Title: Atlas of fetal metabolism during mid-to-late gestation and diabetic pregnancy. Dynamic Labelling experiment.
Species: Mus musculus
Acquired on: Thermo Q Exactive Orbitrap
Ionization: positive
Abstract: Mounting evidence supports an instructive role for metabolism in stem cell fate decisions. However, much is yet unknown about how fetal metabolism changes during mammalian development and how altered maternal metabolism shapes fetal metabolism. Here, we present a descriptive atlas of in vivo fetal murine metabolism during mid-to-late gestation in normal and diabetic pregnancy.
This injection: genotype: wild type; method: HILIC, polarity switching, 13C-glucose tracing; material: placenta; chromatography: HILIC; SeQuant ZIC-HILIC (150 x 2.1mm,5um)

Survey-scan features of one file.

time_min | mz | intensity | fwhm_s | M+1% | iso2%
13.70 | 202.8853 | 4.0e3 | 75 | - | -
13.70 | 168.1015 | 3.2e3 | 30 | - | -
13.70 | 354.2092 | 2.9e3 | 29 | - | -
13.75 | 366.8701 | 3.8e3 | 39 | - | -
13.75 | 191.1636 | 3.0e3 | 136 | - | -
13.75 | 422.8374 | 2.9e3 | 43 | - | -
13.81 | 104.1137 | 1.1e4 | 26 | - | -
13.81 | 369.0221 | 4.5e3 | 98 | - | -
13.81 | 104.0915 | 3.6e3 | 16 | - | -
13.81 | 537.1637 | 2.9e3 | 23 | - | -
13.81 | 235.0745 | 2.5e3 | 23 | - | -
13.86 | 104.1101 | 5.6e4 | 26 | - | -
13.86 | 318.8991 | 4.2e3 | 125 | - | -
13.86 | 278.9021 | 4.1e3 | 166 | - | -
13.86 | 101.0712 | 3.6e3 | 256 | - | -
13.86 | 124.0967 | 3.4e3 | 96 | - | -
13.86 | 398.8389 | 3.4e3 | 46 | - | -
13.86 | 300.2005 | 3.2e3 | 36 | - | -
13.92 | 105.1041 | 4.2e4 | 23 | - | -
13.92 | 380.8729 | 7.8e3 | 138 | - | -
13.92 | 292.8751 | 5.6e3 | 66 | - | -
13.92 | 98.9844 | 4.7e3 | 43 | - | -
13.92 | 446.8439 | 3.8e3 | 93 | - | -
13.92 | 178.9858 | 3.8e3 | 105 | - | -
13.92 | 392.2856 | 3.3e3 | 39 | - | -
13.97 | 104.1120 | 2.3e4 | 30 | - | -
13.97 | 104.1131 | 1.3e4 | 17 | - | -
13.97 | 242.9065 | 8.4e3 | 175 | - | -
13.97 | 230.9157 | 7.9e3 | 33 | - | -
13.97 | 357.9881 | 5.6e3 | 185 | - | -
13.97 | 264.8884 | 4.9e3 | 155 | - | -
13.97 | 421.1717 | 4.9e3 | 432 | - | -
13.97 | 222.9498 | 2.5e3 | 33 | - | -
14.03 | 151.6252 | 7.5e3 | 26 | - | -
14.03 | 104.0950 | 6.7e3 | 26 | - | -
14.03 | 332.8675 | 6.6e3 | 86 | - | -
14.03 | 399.1429 | 5.4e3 | 17 | - | -
14.03 | 105.0701 | 3.9e3 | 13 | - | -
14.03 | 382.8752 | 3.5e3 | 159 | - | -
14.03 | 130.1225 | 3.1e3 | 60 | - | -
14.03 | 250.9991 | 2.7e3 | 56 | - | -
14.14 | 316.1871 | 5.1e3 | 367 | - | -
14.14 | 140.9587 | 4.5e3 | 222 | - | -
14.14 | 502.8027 | 4.1e3 | 83 | - | -
14.19 | 292.0345 | 3.9e3 | 43 | - | -
14.19 | 300.9221 | 3.2e3 | 20 | - | -
14.19 | 97.0399 | 3.1e3 | 46 | - | -
14.25 | 148.1159 | 3.8e3 | 50 | - | -
14.25 | 236.0801 | 3.1e3 | 23 | - | -
14.30 | 124.1120 | 4.0e3 | 269 | - | -
14.36 | 405.1769 | 4.6e3 | 30 | - | -
14.36 | 402.0141 | 3.8e3 | 162 | - | -
14.36 | 209.1535 | 3.3e3 | 69 | - | -
14.36 | 218.9358 | 3.3e3 | 17 | - | -
14.36 | 98.0715 | 3.0e3 | 43 | - | -
14.36 | 280.1612 | 2.7e3 | 20 | - | -
14.36 | 376.0166 | 2.4e3 | 27 | - | -
14.41 | 189.1236 | 8.0e3 | 23 | - | -
14.41 | 268.1621 | 5.9e3 | 13 | - | -
14.41 | 177.1271 | 4.3e3 | 282 | - | -
14.41 | 234.0885 | 3.8e3 | 89 | - | -
14.41 | 102.1280 | 3.3e3 | 173 | - | -
14.41 | 262.1428 | 3.2e3 | 83 | - | -
14.41 | 130.0319 | 3.0e3 | 43 | - | -
14.41 | 198.1845 | 2.9e3 | 50 | - | -
14.41 | 138.0911 | 2.5e3 | 23 | - | -
14.41 | 136.0866 | 2.4e3 | 30 | - | -
14.47 | 304.8985 | 6.3e3 | 252 | - | -
14.47 | 123.5942 | 5.5e3 | 23 | - | -
14.47 | 356.8545 | 4.0e3 | 30 | - | -
14.47 | 171.1008 | 3.9e3 | 93 | - | -
14.47 | 158.0961 | 3.8e3 | 295 | - | -
14.47 | 233.1237 | 3.6e3 | 20 | - | -
14.47 | 202.1068 | 3.3e3 | 60 | - | -
14.47 | 166.0859 | 3.2e3 | 60 | - | -
14.47 | 157.9881 | 3.0e3 | 40 | - | -
14.47 | 370.1846 | 2.9e3 | 33 | - | -
14.47 | 131.0813 | 2.8e3 | 40 | - | -
14.47 | 165.0907 | 2.8e3 | 50 | - | -
14.47 | 163.1155 | 2.8e3 | 20 | - | -
14.47 | 124.0869 | 2.5e3 | 27 | - | -
14.52 | 95.0606 | 5.7e4 | 40 | - | -
14.52 | 144.1129 | 4.6e4 | 23 | - | -
14.52 | 190.1313 | 2.9e4 | 23 | - | -
14.52 | 404.1736 | 2.1e4 | 33 | - | -
14.52 | 400.2215 | 2.0e4 | 27 | 16 | -
14.52 | 211.1162 | 1.5e4 | 23 | - | -
14.52 | 172.1075 | 1.4e4 | 23 | - | -
14.52 | 184.8884 | 6.5e3 | 189 | - | -
14.52 | 233.0975 | 6.4e3 | 23 | - | -
14.52 | 126.1024 | 4.9e3 | 36 | - | -
14.52 | 194.0772 | 4.5e3 | 23 | - | -
14.52 | 354.2090 | 3.9e3 | 233 | - | -
14.52 | 247.1777 | 3.7e3 | 17 | - | -
14.52 | 332.1841 | 3.2e3 | 53 | - | -
14.52 | 130.9576 | 2.8e3 | 30 | - | -
14.52 | 200.1277 | 2.8e3 | 30 | - | -
14.52 | 200.2005 | 2.8e3 | 36 | - | -
14.58 | 251.1593 | 3.1e4 | 26 | - | -
14.58 | 233.1488 | 5.0e3 | 17 | - | -
14.58 | 452.3196 | 3.6e3 | 76 | - | -
14.58 | 399.1428 | 3.0e3 | 43 | - | -
14.58 | 223.1683 | 2.9e3 | 30 | - | -
14.58 | 382.8443 | 2.9e3 | 86 | - | -
14.63 | 257.1794 | 1.4e4 | 26 | - | -
14.63 | 254.1693 | 3.7e3 | 17 | - | -
14.63 | 280.2625 | 3.5e3 | 60 | - | -
14.69 | 112.1089 | 6.8e3 | 70 | - | -
14.69 | 212.1637 | 3.3e3 | 140 | - | -
14.69 | 218.9356 | 2.8e3 | 30 | - | -
14.74 | 129.1272 | 3.6e3 | 100 | - | -
14.74 | 199.1435 | 3.3e3 | 26 | - | -
14.74 | 300.8840 | 3.0e3 | 93 | - | -
14.74 | 253.1788 | 3.0e3 | 86 | - | -
14.74 | 388.2526 | 2.9e3 | 43 | - | -
14.74 | 285.1796 | 2.6e3 | 33 | - | -
14.80 | 112.1085 | 8.2e3 | 192 | - | -
14.80 | 265.1108 | 4.9e3 | 37 | - | -
14.80 | 122.0712 | 3.9e3 | 40 | - | -
14.80 | 105.0700 | 2.7e3 | 53 | - | -
14.85 | 133.1010 | 3.8e3 | 458 | - | -
14.85 | 178.0350 | 2.7e3 | 57 | - | -
14.85 | 404.8572 | 2.6e3 | 30 | - | -
14.91 | 252.1626 | 1.6e4 | 40 | - | -
14.91 | 228.0058 | 4.1e3 | 223 | - | -
14.91 | 192.1225 | 3.5e3 | 30 | - | -
14.91 | 141.0655 | 3.1e3 | 113 | - | -
14.91 | 224.1272 | 3.0e3 | 37 | - | -
14.91 | 240.1700 | 3.0e3 | 130 | - | -
14.91 | 98.9844 | 2.5e3 | 23 | - | -
14.91 | 124.0868 | 2.3e3 | 20 | - | -
14.96 | 212.0808 | 1.5e4 | 113 | - | -
14.96 | 234.0887 | 4.1e3 | 30 | - | -
14.96 | 139.1227 | 3.9e3 | 189 | - | -
14.96 | 114.1188 | 3.6e3 | 126 | - | -
14.96 | 137.0707 | 2.8e3 | 107 | - | -
14.96 | 136.0866 | 2.5e3 | 20 | - | -
15.02 | 203.0522 | 3.1e3 | 100 | - | -
15.02 | 199.1323 | 2.8e3 | 47 | - | -
15.08 | 95.0606 | 5.7e4 | 30 | - | -
15.08 | 212.0712 | 3.8e3 | 67 | - | -
15.08 | 199.0958 | 3.7e3 | 70 | - | -
15.08 | 140.1067 | 3.4e3 | 113 | - | -
15.08 | 476.8501 | 3.3e3 | 259 | - | -
15.08 | 271.2256 | 2.9e3 | 43 | - | -
15.13 | 164.1278 | 3.2e3 | 17 | - | -
15.13 | 179.1061 | 3.0e3 | 202 | - | -
15.19 | 344.8874 | 3.5e3 | 190 | - | -
15.19 | 152.0703 | 3.1e3 | 113 | - | -
15.19 | 376.8903 | 2.9e3 | 40 | - | -
15.30 | 422.8369 | 3.1e3 | 140 | - | -
15.35 | 151.0750 | 3.3e3 | 86 | - | -
15.35 | 224.8804 | 3.2e3 | 37 | - | -
15.35 | 294.2054 | 2.9e3 | 20 | - | -
15.35 | 369.0217 | 2.9e3 | 47 | - | -
15.35 | 214.1791 | 2.7e3 | 63 | - | -
15.35 | 232.1172 | 2.7e3 | 63 | - | -
15.35 | 244.1324 | 2.2e3 | 27 | - | -
15.41 | 112.0756 | 6.5e3 | 30 | - | -
15.41 | 136.1118 | 3.2e3 | 80 | - | -
15.41 | 356.8544 | 3.2e3 | 30 | - | -
15.41 | 171.1201 | 2.9e3 | 113 | - | -
15.41 | 110.1047 | 2.7e3 | 50 | - | -
15.41 | 663.9654 | 2.4e3 | 17 | - | -
15.41 | 73.0653 | 2.4e3 | 30 | - | -
15.46 | 214.9834 | 3.0e3 | 80 | - | -
15.46 | 120.0556 | 2.6e3 | 60 | - | -
15.46 | 177.0906 | 2.3e3 | 23 | - | -
15.52 | 95.0606 | 5.7e4 | 23 | - | -
15.52 | 124.9374 | 2.8e3 | 70 | - | -
15.52 | 406.2209 | 2.7e3 | 17 | - | -
15.58 | 212.1142 | 5.5e3 | 200 | - | -
15.58 | 208.9338 | 3.7e3 | 186 | - | -
15.58 | 213.1477 | 2.5e3 | 23 | - | -
15.58 | 340.9147 | 2.4e3 | 40 | - | -
15.58 | 138.0911 | 2.3e3 | 33 | - | -
15.63 | 151.0500 | 2.3e3 | 27 | - | -
15.63 | 152.1067 | 2.1e3 | 20 | - | -
15.69 | 264.1583 | 3.2e3 | 23 | - | -
15.69 | 250.9993 | 2.7e3 | 40 | - | -
15.69 | 201.1228 | 2.5e3 | 33 | - | -
15.74 | 567.9782 | 3.0e3 | 30 | - | -
15.74 | 432.8601 | 2.9e3 | 33 | - | -
15.74 | 155.0811 | 2.6e3 | 20 | - | -
15.80 | 187.0962 | 3.4e3 | 110 | - | -
15.80 | 157.1333 | 2.3e3 | 23 | - | -
15.85 | 115.0502 | 3.4e3 | 73 | - | -
15.85 | 200.9681 | 2.6e3 | 33 | - | -
15.85 | 285.1797 | 2.0e3 | 37 | - | -
15.91 | 376.8902 | 3.3e3 | 30 | - | -
15.91 | 299.2572 | 2.9e3 | 116 | - | -
15.91 | 201.1118 | 2.5e3 | 47 | - | -
15.91 | 216.0945 | 2.5e3 | 73 | - | -
15.91 | 240.9178 | 2.2e3 | 37 | - | -
15.97 | 112.0758 | 6.7e3 | 27 | - | -
15.97 | 292.0346 | 3.3e3 | 60 | - | -
15.97 | 212.0619 | 3.3e3 | 23 | - | -
15.97 | 353.9195 | 3.0e3 | 43 | - | -
15.97 | 151.0863 | 2.9e3 | 30 | - | -
15.97 | 292.8751 | 2.9e3 | 37 | - | -
